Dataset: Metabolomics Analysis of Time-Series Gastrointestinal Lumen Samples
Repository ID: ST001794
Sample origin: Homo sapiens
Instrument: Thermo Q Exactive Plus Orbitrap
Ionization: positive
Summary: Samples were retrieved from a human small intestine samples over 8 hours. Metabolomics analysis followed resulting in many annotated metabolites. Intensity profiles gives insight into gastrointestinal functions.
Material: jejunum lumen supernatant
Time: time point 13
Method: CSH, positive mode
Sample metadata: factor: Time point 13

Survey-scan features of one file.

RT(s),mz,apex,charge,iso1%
682,422.3283,1.7e5,-,-
683,436.3282,2.6e5,-,-
683,1316.2241,1.5e5,1,101
683,233.1233,1.2e5,-,-
683,196.1808,1.5e5,-,-
683,880.8371,1.3e5,-,-
683,243.9426,1.3e5,-,-
683,128.9540,1.2e5,-,-
684,702.8663,2.1e5,-,-
684,214.1196,1.7e5,-,-
684,258.1508,1.6e5,-,-
684,214.1062,5.5e5,-,-
685,158.1910,1.8e5,-,-
685,172.1340,1.3e5,-,-
685,304.2623,1.3e5,-,-
685,198.9576,1.3e5,-,-
685,173.0792,1.3e5,-,-
685,214.0363,5.0e5,-,-
685,294.9401,4.5e5,-,-
685,803.5465,2.1e5,1,57
686,214.0646,2.4e5,-,-
687,291.2443,1.7e5,-,-
687,676.8667,2.8e5,-,-
687,220.1686,1.2e5,-,-
687,1434.2977,3.0e5,-,-
687,744.6165,2.0e5,-,-
687,158.0353,1.5e5,-,-
687,1118.9200,1.2e5,-,-
688,1432.2897,5.1e5,-,-
688,142.0043,4.0e5,-,-
688,196.1810,1.7e5,-,-
688,546.8330,1.7e5,-,-
688,1428.3350,1.3e5,-,-
688,302.1417,1.2e5,-,-
688,750.7165,3.1e5,1,67
689,138.1283,1.9e5,-,-
689,139.1235,8.3e5,-,-
689,214.0360,6.8e5,-,-
689,1433.2929,5.3e5,-,-
689,158.9647,4.6e5,-,-
